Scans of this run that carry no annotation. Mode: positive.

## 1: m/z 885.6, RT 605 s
  227.0 / 10
  301.1 / 10
  362.9 / 11
  410.5 / 42
  411.5 / 14
  413.2 / 12
  413.3 / 42
  414.3 / 15
  430.9 / 12
  444.9 / 10
  494.6 / 75
  495.2 / 11
  495.3 / 100
  495.6 / 13
  496.3 / 31
  585.0 / 10
  702.8 / 11
  882.6 / 12

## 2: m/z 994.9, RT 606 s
  159.0 / 5
  227.0 / 17
  330.3 / 6
  362.9 / 4
  377.0 / 5
  420.9 / 4
  473.3 / 4
  521.0 / 5
  522.6 / 100
  522.7 / 4
  523.6 / 45
  523.7 / 5
  524.6 / 9
  563.3 / 6
  728.8 / 5
  790.8 / 5
  870.7 / 4
  994.9 / 4

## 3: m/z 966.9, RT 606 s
  159.0 / 8
  224.9 / 5
  226.9 / 13
  450.7 / 5
  451.5 / 5
  494.6 / 100
  495.3 / 20
  495.6 / 38
  496.3 / 11
  496.4 / 6
  496.6 / 7
  497.3 / 8
  500.5 / 5
  596.8 / 5
  714.8 / 5
  828.7 / 5
  916.8 / 6
  966.9 / 5

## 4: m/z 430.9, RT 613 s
  66.8 / 5
  133.9 / 7
  159.0 / 17
  161.0 / 7
  162.0 / 6
  184.9 / 7
  227.0 / 100
  228.0 / 7
  260.0 / 6
  320.9 / 6
  362.8 / 7
  362.9 / 6
  391.2 / 6
  428.3 / 9
  429.2 / 4
  429.3 / 5
  431.2 / 11
  431.3 / 7

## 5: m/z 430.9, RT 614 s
  91.0 / 6
  109.1 / 12
  145.3 / 6
  159.0 / 6
  160.0 / 5
  173.1 / 5
  184.9 / 7
  214.3 / 8
  227.0 / 100
  228.0 / 18
  229.0 / 5
  279.0 / 7
  294.9 / 9
  311.3 / 5
  362.9 / 6
  370.5 / 7
  428.7 / 6
  429.3 / 6

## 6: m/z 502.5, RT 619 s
  117.4 / 8
  160.1 / 9
  164.0 / 8
  185.9 / 9
  226.9 / 17
  242.9 / 8
  252.9 / 10
  320.9 / 21
  347.8 / 8
  388.9 / 11
  435.8 / 9
  456.8 / 11
  477.5 / 8
  487.0 / 9
  500.4 / 12
  500.4 / 8
  500.5 / 18
  502.5 / 100

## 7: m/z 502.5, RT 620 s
  170.1 / 4
  184.9 / 6
  220.9 / 4
  226.9 / 10
  245.2 / 5
  252.9 / 7
  286.2 / 5
  296.9 / 7
  320.9 / 14
  371.2 / 4
  388.8 / 6
  439.2 / 5
  461.3 / 4
  488.4 / 4
  495.0 / 4
  500.4 / 6
  500.5 / 19
  502.5 / 100

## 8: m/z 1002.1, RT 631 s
  200.9 / 9
  226.9 / 12
  296.6 / 10
  309.0 / 8
  320.9 / 9
  362.9 / 17
  390.9 / 10
  422.1 / 9
  494.6 / 26
  495.6 / 26
  506.5 / 9
  522.6 / 100
  523.6 / 47
  524.6 / 9
  589.8 / 9
  728.8 / 9
  796.8 / 10
  932.8 / 8

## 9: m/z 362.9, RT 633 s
  91.0 / 5
  157.0 / 5
  159.0 / 58
  172.1 / 5
  173.1 / 5
  174.9 / 5
  227.0 / 100
  241.8 / 4
  243.1 / 5
  280.2 / 4
  292.9 / 5
  294.9 / 4
  296.9 / 4
  320.9 / 4
  360.2 / 5
  360.3 / 6
  363.2 / 9
  363.2 / 7

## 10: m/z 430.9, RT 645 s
  91.0 / 5
  128.2 / 4
  159.0 / 15
  172.1 / 7
  184.9 / 8
  226.9 / 4
  227.0 / 100
  228.0 / 9
  228.9 / 5
  294.9 / 8
  314.8 / 4
  320.9 / 4
  362.9 / 4
  384.4 / 4
  428.2 / 5
  428.3 / 4
  429.3 / 11
  431.3 / 7

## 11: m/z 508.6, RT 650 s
  159.0 / 10
  165.1 / 8
  221.1 / 7
  227.0 / 35
  243.9 / 7
  256.3 / 8
  256.3 / 17
  293.2 / 8
  303.2 / 8
  407.4 / 11
  435.4 / 9
  441.3 / 11
  442.3 / 8
  451.0 / 8
  461.4 / 8
  469.8 / 8
  506.6 / 17
  508.6 / 100

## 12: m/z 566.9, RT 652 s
  151.8 / 10
  154.2 / 8
  159.0 / 33
  193.1 / 7
  227.0 / 100
  253.2 / 9
  294.9 / 40
  315.9 / 8
  362.3 / 10
  362.9 / 77
  363.9 / 9
  399.9 / 7
  430.9 / 46
  431.9 / 9
  436.9 / 8
  564.6 / 10
  565.3 / 11
  566.6 / 10

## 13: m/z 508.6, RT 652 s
  176.0 / 6
  184.9 / 7
  226.9 / 8
  234.1 / 7
  255.3 / 6
  256.3 / 8
  257.3 / 6
  284.3 / 8
  441.3 / 10
  467.0 / 6
  471.1 / 6
  474.3 / 6
  489.8 / 6
  493.4 / 7
  504.0 / 7
  506.5 / 9
  508.4 / 6
  508.6 / 100

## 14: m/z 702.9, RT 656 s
  159.0 / 25
  191.9 / 8
  218.9 / 9
  227.0 / 85
  228.0 / 8
  362.9 / 23
  430.9 / 100
  431.0 / 10
  472.9 / 12
  474.9 / 8
  494.6 / 8
  498.9 / 41
  499.1 / 9
  566.9 / 11
  567.9 / 9
  567.9 / 9
  634.9 / 9
  699.8 / 8

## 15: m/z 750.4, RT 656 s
  159.0 / 11
  226.9 / 21
  305.2 / 9
  315.1 / 11
  327.0 / 8
  353.8 / 9
  362.9 / 12
  693.4 / 11
  694.9 / 9
  695.3 / 12
  696.4 / 10
  709.3 / 11
  709.4 / 100
  710.4 / 45
  711.4 / 42
  712.4 / 38
  746.9 / 10
  750.5 / 13

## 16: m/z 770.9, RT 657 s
  159.0 / 31
  179.8 / 8
  227.0 / 100
  263.1 / 11
  263.1 / 12
  362.9 / 15
  430.9 / 9
  430.9 / 31
  477.2 / 8
  498.0 / 11
  498.9 / 30
  522.6 / 8
  566.9 / 28
  634.9 / 19
  658.8 / 8
  702.9 / 12
  768.8 / 10
  770.9 / 9

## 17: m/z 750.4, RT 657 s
  97.1 / 7
  216.9 / 9
  227.0 / 16
  320.9 / 7
  362.9 / 11
  447.9 / 9
  456.8 / 9
  521.2 / 8
  653.3 / 9
  655.3 / 8
  693.3 / 19
  709.4 / 100
  710.4 / 64
  711.4 / 76
  712.4 / 35
  747.8 / 8
  747.9 / 9
  750.5 / 9

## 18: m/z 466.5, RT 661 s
  135.1 / 7
  159.1 / 8
  172.1 / 7
  181.2 / 7
  226.9 / 18
  242.2 / 8
  256.3 / 9
  279.2 / 7
  310.3 / 7
  381.3 / 7
  431.8 / 7
  463.8 / 7
  464.5 / 11
  466.3 / 7
  466.3 / 12
  466.5 / 100
  466.8 / 12
  466.9 / 8

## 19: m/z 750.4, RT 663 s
  227.0 / 5
  362.9 / 2
  430.9 / 1
  447.9 / 2
  466.5 / 1
  566.9 / 2
  654.3 / 2
  693.3 / 5
  695.3 / 2
  709.4 / 100
  710.4 / 57
  710.5 / 2
  711.4 / 66
  712.4 / 24
  713.4 / 4
  746.8 / 3
  747.8 / 2
  750.4 / 4

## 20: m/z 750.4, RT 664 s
  159.0 / 2
  227.0 / 2
  430.9 / 1
  693.3 / 3
  694.4 / 2
  695.3 / 3
  708.4 / 1
  709.4 / 100
  709.8 / 1
  710.4 / 55
  711.4 / 53
  712.4 / 21
  713.4 / 8
  747.8 / 2
  750.4 / 3
  750.5 / 1

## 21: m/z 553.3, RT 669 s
  95.2 / 9
  159.0 / 24
  181.0 / 8
  216.9 / 11
  235.1 / 8
  252.9 / 8
  256.3 / 11
  294.9 / 8
  320.9 / 8
  441.2 / 21
  464.5 / 12
  497.3 / 100
  498.3 / 25
  499.3 / 10
  501.3 / 10
  550.6 / 11
  550.6 / 24
  551.6 / 20

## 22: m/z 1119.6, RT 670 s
  107.7 / 6
  227.0 / 16
  270.0 / 10
  362.9 / 8
  371.2 / 6
  430.9 / 9
  439.2 / 6
  442.1 / 6
  471.1 / 100
  472.1 / 23
  473.1 / 50
  474.1 / 14
  475.1 / 8
  558.9 / 6
  967.2 / 6
  1016.4 / 6
  1017.8 / 6
  1104.9 / 7

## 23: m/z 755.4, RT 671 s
  227.0 / 1
  447.9 / 1
  694.3 / 1
  695.3 / 2
  709.4 / 4
  710.4 / 42
  711.4 / 100
  712.4 / 53
  713.4 / 18
  714.4 / 3
  751.4 / 2
  752.4 / 5
  753.4 / 4

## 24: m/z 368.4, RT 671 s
  180.2 / 5
  185.9 / 6
  231.0 / 6
  233.1 / 6
  252.9 / 6
  282.3 / 63
  282.4 / 6
  282.7 / 5
  283.3 / 16
  284.3 / 6
  307.2 / 5
  326.3 / 44
  327.3 / 13
  327.6 / 5
  328.3 / 10
  366.3 / 7
  368.4 / 100
  368.4 / 14

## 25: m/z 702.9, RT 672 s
  159.0 / 38
  189.2 / 11
  227.0 / 100
  228.0 / 11
  289.1 / 34
  290.1 / 9
  305.1 / 10
  342.7 / 8
  345.2 / 49
  361.1 / 17
  362.9 / 20
  371.2 / 8
  401.2 / 20
  430.9 / 69
  431.9 / 11
  498.9 / 26
  566.9 / 33
  700.5 / 9

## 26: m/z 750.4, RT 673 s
  653.3 / 1
  693.4 / 3
  694.4 / 1
  695.3 / 2
  709.4 / 100
  710.4 / 53
  711.4 / 54
  712.4 / 20
  713.4 / 3
  750.4 / 2

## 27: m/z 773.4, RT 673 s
  159.0 / 26
  227.0 / 65
  289.1 / 11
  294.9 / 10
  346.2 / 10
  360.9 / 16
  362.9 / 35
  417.0 / 43
  418.0 / 14
  430.9 / 16
  473.1 / 73
  474.1 / 22
  494.6 / 13
  498.9 / 32
  566.9 / 35
  634.9 / 21
  702.8 / 11
  773.4 / 100

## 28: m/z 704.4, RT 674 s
  147.1 / 9
  159.0 / 11
  227.0 / 54
  228.0 / 8
  289.1 / 18
  294.9 / 5
  345.2 / 26
  361.1 / 5
  362.9 / 21
  363.9 / 5
  364.9 / 6
  401.2 / 6
  430.9 / 58
  431.9 / 5
  498.9 / 14
  566.9 / 12
  704.4 / 100
  704.8 / 5

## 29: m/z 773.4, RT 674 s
  147.1 / 16
  159.0 / 49
  227.0 / 77
  289.1 / 16
  345.2 / 23
  360.9 / 13
  362.9 / 13
  401.2 / 21
  417.0 / 23
  430.9 / 50
  434.9 / 10
  473.1 / 51
  474.1 / 11
  493.0 / 13
  498.9 / 33
  566.9 / 41
  702.8 / 17
  773.3 / 100

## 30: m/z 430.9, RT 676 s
  159.0 / 17
  160.0 / 3
  182.9 / 3
  199.0 / 3
  207.6 / 3
  227.0 / 100
  227.1 / 3
  228.0 / 3
  294.9 / 4
  362.2 / 3
  362.9 / 10
  396.2 / 3
  428.3 / 4
  429.0 / 3
  429.3 / 6
  430.8 / 4
  431.0 / 3
  431.3 / 5

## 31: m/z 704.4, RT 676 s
  147.1 / 21
  159.0 / 14
  189.2 / 16
  227.0 / 52
  289.1 / 44
  290.1 / 9
  291.1 / 8
  305.1 / 12
  345.2 / 30
  346.2 / 18
  347.2 / 11
  362.9 / 30
  401.2 / 19
  402.2 / 12
  430.9 / 43
  498.9 / 15
  566.9 / 10
  704.4 / 100

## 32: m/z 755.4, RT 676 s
  655.3 / 1
  656.3 / 2
  694.4 / 3
  695.3 / 7
  696.4 / 3
  697.4 / 1
  709.4 / 4
  710.4 / 37
  711.4 / 100
  712.4 / 63
  713.4 / 14
  714.4 / 4
  752.4 / 1
  753.4 / 1

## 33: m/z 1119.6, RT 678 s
  159.0 / 5
  171.3 / 6
  172.1 / 14
  227.0 / 8
  235.1 / 8
  270.0 / 6
  286.0 / 11
  397.2 / 5
  471.1 / 100
  472.1 / 29
  473.1 / 62
  474.1 / 14
  475.1 / 8
  702.9 / 7
  941.3 / 6
  961.6 / 6
  1054.8 / 7
  1102.5 / 6

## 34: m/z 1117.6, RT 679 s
  65.4 / 6
  172.1 / 17
  227.0 / 15
  228.0 / 7
  301.2 / 7
  430.9 / 7
  471.1 / 100
  472.1 / 27
  473.1 / 45
  474.1 / 9
  475.1 / 20
  634.9 / 8
  684.8 / 8
  979.7 / 8
  1028.8 / 8
  1048.8 / 10
  1085.2 / 8
  1117.6 / 8

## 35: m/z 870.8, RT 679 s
  104.7 / 8
  159.0 / 12
  227.0 / 100
  228.0 / 9
  243.9 / 9
  352.8 / 12
  362.9 / 19
  374.9 / 9
  430.9 / 12
  498.9 / 10
  499.9 / 8
  566.9 / 18
  582.0 / 8
  800.9 / 8
  830.3 / 15
  832.3 / 13
  866.8 / 8
  868.5 / 12

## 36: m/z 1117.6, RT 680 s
  159.0 / 8
  226.9 / 17
  242.9 / 8
  286.0 / 9
  336.9 / 8
  362.9 / 11
  379.9 / 8
  395.2 / 8
  471.1 / 100
  472.1 / 27
  473.1 / 81
  474.1 / 14
  475.1 / 8
  476.1 / 12
  507.0 / 9
  736.5 / 10
  994.7 / 9
  1000.8 / 8

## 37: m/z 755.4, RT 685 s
  159.0 / 1
  227.0 / 2
  430.9 / 1
  695.3 / 2
  709.4 / 5
  710.4 / 34
  711.4 / 100
  711.5 / 1
  712.4 / 68
  713.4 / 23
  714.4 / 3
  715.4 / 1
  729.4 / 1
  751.4 / 2
  752.4 / 5
  753.4 / 4

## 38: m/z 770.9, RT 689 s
  133.1 / 10
  147.1 / 15
  159.0 / 39
  202.8 / 8
  216.9 / 10
  227.0 / 100
  228.0 / 19
  346.2 / 8
  362.9 / 28
  401.2 / 9
  417.0 / 37
  430.9 / 38
  473.1 / 38
  498.9 / 45
  500.9 / 9
  566.9 / 13
  634.9 / 19
  768.5 / 9

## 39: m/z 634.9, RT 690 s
  158.6 / 10
  159.0 / 71
  225.1 / 8
  227.0 / 100
  228.0 / 15
  229.0 / 18
  233.1 / 9
  273.2 / 8
  294.9 / 8
  310.3 / 9
  362.9 / 74
  364.9 / 10
  369.1 / 10
  415.0 / 10
  430.9 / 58
  431.9 / 15
  446.9 / 9
  599.9 / 10

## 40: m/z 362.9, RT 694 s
  56.6 / 5
  117.0 / 5
  122.1 / 4
  130.0 / 4
  158.9 / 5
  159.0 / 62
  160.0 / 5
  161.0 / 5
  211.1 / 4
  227.0 / 100
  228.0 / 16
  229.9 / 4
  244.9 / 5
  360.3 / 5
  361.1 / 4
  361.2 / 7
  361.3 / 8
  363.2 / 7

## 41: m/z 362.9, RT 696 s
  86.0 / 3
  91.0 / 6
  134.1 / 4
  159.0 / 71
  227.0 / 100
  228.0 / 6
  229.0 / 3
  235.2 / 3
  263.1 / 3
  294.9 / 3
  295.1 / 3
  360.4 / 4
  361.1 / 6
  361.2 / 3
  361.2 / 5
  362.7 / 3
  363.2 / 5

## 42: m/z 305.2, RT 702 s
  112.4 / 10
  193.0 / 7
  247.1 / 12
  251.2 / 7
  261.2 / 8
  265.2 / 8
  295.5 / 7
  303.2 / 9
  303.2 / 7
  305.0 / 8
  305.2 / 100
  305.2 / 5

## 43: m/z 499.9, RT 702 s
  48.6 / 7
  56.3 / 7
  159.0 / 40
  159.0 / 7
  184.9 / 10
  227.0 / 100
  228.0 / 16
  250.2 / 8
  285.3 / 7
  294.9 / 9
  320.9 / 10
  362.9 / 30
  363.9 / 6
  366.0 / 6
  388.9 / 10
  430.9 / 10
  496.6 / 13
  496.8 / 9

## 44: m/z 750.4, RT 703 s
  227.0 / 6
  430.9 / 3
  515.9 / 2
  653.3 / 3
  665.0 / 2
  693.4 / 4
  696.3 / 2
  709.4 / 100
  710.4 / 66
  711.4 / 55
  712.3 / 2
  712.4 / 27
  713.4 / 5
  746.8 / 2
  747.9 / 2
  748.9 / 2
  750.4 / 6
  750.5 / 2

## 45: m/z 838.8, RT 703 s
  159.0 / 21
  227.0 / 100
  229.0 / 9
  362.9 / 13
  363.9 / 13
  415.3 / 8
  430.9 / 26
  431.9 / 10
  437.2 / 9
  498.9 / 17
  550.6 / 9
  566.9 / 50
  567.9 / 9
  568.9 / 9
  634.9 / 20
  702.9 / 27
  770.8 / 12
  770.9 / 16

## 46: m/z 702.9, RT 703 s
  159.0 / 24
  227.0 / 58
  227.9 / 7
  289.1 / 5
  294.9 / 5
  329.2 / 4
  345.2 / 10
  361.1 / 7
  362.9 / 27
  401.2 / 9
  417.2 / 6
  430.9 / 100
  431.9 / 5
  448.3 / 6
  498.9 / 29
  499.9 / 7
  566.9 / 9
  635.9 / 5

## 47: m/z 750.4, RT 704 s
  159.0 / 1
  227.0 / 4
  288.1 / 1
  362.9 / 2
  379.9 / 1
  430.9 / 3
  522.2 / 1
  693.4 / 6
  695.3 / 2
  709.4 / 100
  709.5 / 1
  710.4 / 44
  711.4 / 40
  711.9 / 2
  712.4 / 20
  713.4 / 5
  750.4 / 2
  750.5 / 3

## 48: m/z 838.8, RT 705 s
  159.0 / 12
  209.1 / 6
  227.0 / 100
  228.0 / 11
  294.9 / 6
  336.9 / 6
  362.9 / 12
  430.9 / 27
  447.9 / 6
  465.2 / 6
  498.9 / 10
  566.9 / 28
  591.1 / 6
  634.9 / 11
  660.1 / 6
  702.9 / 29
  703.9 / 12
  770.8 / 10

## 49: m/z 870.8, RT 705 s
  76.5 / 11
  159.0 / 20
  169.1 / 11
  227.0 / 100
  270.0 / 10
  308.4 / 11
  354.3 / 10
  362.9 / 44
  411.9 / 15
  430.9 / 30
  566.9 / 24
  702.9 / 10
  830.3 / 14
  831.3 / 10
  832.3 / 12
  866.1 / 13
  868.6 / 12
  870.9 / 11

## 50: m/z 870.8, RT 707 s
  159.0 / 17
  201.0 / 8
  226.9 / 100
  228.0 / 8
  270.9 / 8
  294.9 / 9
  310.0 / 8
  362.9 / 17
  364.9 / 9
  420.9 / 8
  430.9 / 31
  556.9 / 8
  566.9 / 14
  634.9 / 9
  702.9 / 23
  832.3 / 11
  867.6 / 16
  870.9 / 11

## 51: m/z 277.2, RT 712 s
  60.8 / 7
  135.1 / 8
  153.1 / 6
  154.1 / 5
  157.7 / 7
  212.0 / 8
  233.0 / 6
  238.0 / 7
  254.1 / 10
  256.1 / 5
  257.1 / 6
  275.1 / 9
  275.2 / 4
  277.1 / 4
  277.1 / 26
  277.2 / 100

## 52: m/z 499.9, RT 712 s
  91.0 / 4
  132.6 / 5
  159.0 / 22
  184.9 / 5
  227.0 / 100
  227.0 / 6
  228.0 / 9
  229.0 / 6
  243.3 / 6
  294.9 / 8
  362.9 / 6
  365.3 / 4
  388.9 / 5
  445.3 / 5
  496.6 / 5
  496.7 / 6
  497.6 / 4
  498.3 / 4

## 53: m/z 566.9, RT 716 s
  91.0 / 7
  159.0 / 34
  227.0 / 100
  228.0 / 8
  268.3 / 7
  282.3 / 14
  294.9 / 16
  299.0 / 9
  362.9 / 53
  430.9 / 25
  431.9 / 10
  432.9 / 7
  434.9 / 9
  455.5 / 8
  498.9 / 8
  520.6 / 10
  522.6 / 8
  564.6 / 9

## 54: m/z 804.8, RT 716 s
  159.0 / 9
  227.0 / 100
  294.9 / 10
  311.1 / 10
  362.9 / 14
  430.9 / 31
  432.9 / 8
  498.9 / 21
  499.9 / 10
  550.6 / 9
  566.9 / 15
  570.8 / 8
  634.9 / 12
  641.8 / 9
  697.1 / 9
  732.8 / 8
  770.8 / 11
  801.6 / 8

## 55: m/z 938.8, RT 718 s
  124.1 / 8
  133.1 / 13
  159.0 / 19
  226.9 / 100
  362.9 / 19
  437.1 / 9
  498.9 / 11
  566.9 / 13
  634.9 / 14
  636.1 / 10
  665.9 / 8
  702.9 / 12
  762.8 / 9
  770.9 / 11
  868.8 / 9
  906.8 / 8
  934.7 / 11
  935.7 / 9

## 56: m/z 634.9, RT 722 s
  159.0 / 27
  172.1 / 8
  218.9 / 7
  226.9 / 100
  227.0 / 7
  229.0 / 7
  356.4 / 9
  362.9 / 94
  363.9 / 7
  382.3 / 7
  430.9 / 70
  431.9 / 14
  432.9 / 7
  453.9 / 7
  498.9 / 20
  538.6 / 7
  566.9 / 10
  634.9 / 9

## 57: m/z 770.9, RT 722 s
  58.3 / 11
  159.0 / 33
  212.2 / 8
  227.0 / 100
  228.0 / 9
  229.0 / 8
  235.1 / 9
  362.9 / 15
  365.2 / 9
  430.9 / 71
  498.9 / 39
  500.9 / 8
  566.9 / 22
  567.9 / 10
  634.9 / 10
  702.9 / 14
  770.7 / 8
  770.8 / 10

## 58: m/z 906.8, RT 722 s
  227.0 / 100
  228.0 / 8
  294.9 / 11
  362.9 / 38
  414.9 / 8
  430.9 / 17
  447.9 / 9
  498.9 / 22
  498.9 / 9
  566.9 / 14
  634.9 / 14
  702.9 / 15
  770.8 / 10
  815.3 / 8
  816.1 / 9
  838.8 / 8
  904.6 / 9
  906.9 / 10

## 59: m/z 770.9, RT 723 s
  159.0 / 27
  226.0 / 7
  226.9 / 8
  227.0 / 100
  229.0 / 7
  263.1 / 10
  282.2 / 7
  294.9 / 8
  312.2 / 7
  362.9 / 28
  430.9 / 30
  431.9 / 7
  498.9 / 40
  566.9 / 29
  568.9 / 8
  634.9 / 8
  701.9 / 7
  702.9 / 12

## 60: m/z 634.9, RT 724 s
  155.8 / 9
  159.0 / 52
  226.1 / 7
  227.0 / 100
  230.9 / 7
  243.9 / 8
  294.3 / 7
  294.9 / 17
  295.0 / 7
  326.8 / 10
  362.9 / 65
  363.9 / 11
  429.1 / 10
  430.9 / 66
  431.9 / 10
  498.9 / 13
  499.9 / 9
  566.9 / 17

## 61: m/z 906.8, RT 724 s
  159.0 / 15
  200.9 / 7
  227.0 / 100
  227.9 / 8
  331.2 / 8
  362.9 / 27
  371.2 / 11
  430.9 / 20
  497.0 / 9
  498.9 / 12
  566.9 / 7
  634.9 / 18
  635.9 / 10
  702.9 / 26
  703.9 / 13
  771.9 / 9
  838.8 / 8
  906.7 / 7

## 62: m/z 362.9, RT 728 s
  45.0 / 6
  72.1 / 6
  91.0 / 7
  112.0 / 6
  159.0 / 100
  160.0 / 5
  195.1 / 5
  227.0 / 97
  228.0 / 5
  229.0 / 5
  247.6 / 5
  360.3 / 5
  360.4 / 6
  361.1 / 6
  363.2 / 10
  363.2 / 6
  363.3 / 17
  363.3 / 5

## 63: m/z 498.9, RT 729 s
  108.0 / 3
  159.0 / 12
  160.0 / 4
  168.1 / 5
  173.0 / 3
  191.9 / 4
  227.0 / 100
  243.9 / 4
  254.6 / 5
  294.9 / 4
  357.2 / 4
  362.9 / 18
  363.9 / 8
  366.9 / 4
  430.9 / 8
  467.1 / 5
  495.6 / 18
  496.4 / 5

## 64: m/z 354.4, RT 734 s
  102.1 / 8
  217.1 / 11
  270.3 / 11
  287.0 / 9
  336.4 / 6
  354.4 / 100

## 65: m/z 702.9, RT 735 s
  147.1 / 6
  159.0 / 14
  173.4 / 4
  227.0 / 45
  228.0 / 6
  229.0 / 4
  294.9 / 5
  305.1 / 4
  345.2 / 7
  349.2 / 4
  362.9 / 38
  430.9 / 100
  431.9 / 6
  498.9 / 35
  566.9 / 15
  634.9 / 8
  699.6 / 4
  702.9 / 11

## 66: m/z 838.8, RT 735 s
  155.5 / 8
  159.0 / 24
  227.0 / 100
  228.0 / 13
  294.9 / 14
  362.9 / 17
  430.9 / 32
  498.9 / 12
  566.9 / 25
  567.9 / 8
  634.9 / 11
  635.0 / 8
  702.9 / 12
  704.9 / 9
  770.9 / 27
  835.7 / 8
  838.5 / 9
  838.8 / 11

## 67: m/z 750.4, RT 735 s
  159.0 / 6
  227.0 / 11
  228.0 / 6
  430.9 / 8
  447.9 / 6
  498.9 / 4
  571.2 / 4
  620.5 / 3
  655.3 / 3
  694.3 / 8
  709.3 / 3
  709.4 / 100
  710.4 / 70
  711.4 / 83
  711.5 / 6
  712.4 / 28
  746.8 / 6
  750.4 / 6

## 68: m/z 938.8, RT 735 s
  159.0 / 22
  172.1 / 13
  176.0 / 9
  227.0 / 100
  325.0 / 11
  362.9 / 21
  430.9 / 24
  507.9 / 9
  522.5 / 10
  566.9 / 15
  661.4 / 9
  666.8 / 9
  702.8 / 10
  702.9 / 14
  704.5 / 10
  770.9 / 9
  802.8 / 16
  938.9 / 9

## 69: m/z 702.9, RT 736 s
  78.2 / 6
  159.0 / 37
  161.1 / 7
  227.0 / 100
  289.1 / 7
  294.9 / 8
  344.9 / 6
  345.2 / 15
  362.9 / 24
  365.2 / 6
  430.9 / 60
  431.0 / 8
  431.9 / 8
  498.9 / 16
  518.9 / 6
  566.9 / 12
  571.1 / 5
  634.9 / 8

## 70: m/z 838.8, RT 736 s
  159.0 / 16
  159.1 / 5
  178.3 / 6
  227.0 / 100
  228.0 / 10
  242.9 / 6
  294.9 / 10
  295.0 / 7
  362.9 / 17
  430.9 / 14
  456.0 / 5
  498.9 / 18
  566.9 / 50
  634.9 / 15
  702.3 / 8
  702.9 / 18
  770.9 / 10
  836.6 / 6

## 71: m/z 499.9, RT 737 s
  146.1 / 4
  158.8 / 5
  159.0 / 19
  184.9 / 6
  198.0 / 4
  203.2 / 5
  227.0 / 100
  227.0 / 4
  294.9 / 7
  362.9 / 21
  363.0 / 4
  366.2 / 4
  397.3 / 4
  496.6 / 9
  496.8 / 5
  497.6 / 7
  498.3 / 4
  499.5 / 4

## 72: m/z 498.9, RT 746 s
  85.4 / 3
  159.0 / 12
  171.1 / 3
  227.0 / 100
  228.0 / 9
  259.0 / 3
  294.9 / 10
  295.9 / 3
  320.9 / 4
  362.9 / 15
  363.9 / 6
  430.9 / 8
  478.5 / 3
  495.6 / 20
  496.3 / 9
  496.6 / 10
  496.8 / 4
  497.3 / 3

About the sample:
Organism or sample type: Cyanobacteria
Acquired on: maXis
Preparation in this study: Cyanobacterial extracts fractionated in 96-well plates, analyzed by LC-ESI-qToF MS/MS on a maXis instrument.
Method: LC-ESI-qToF MS/MS, maXis
Project: Cyanobacteria
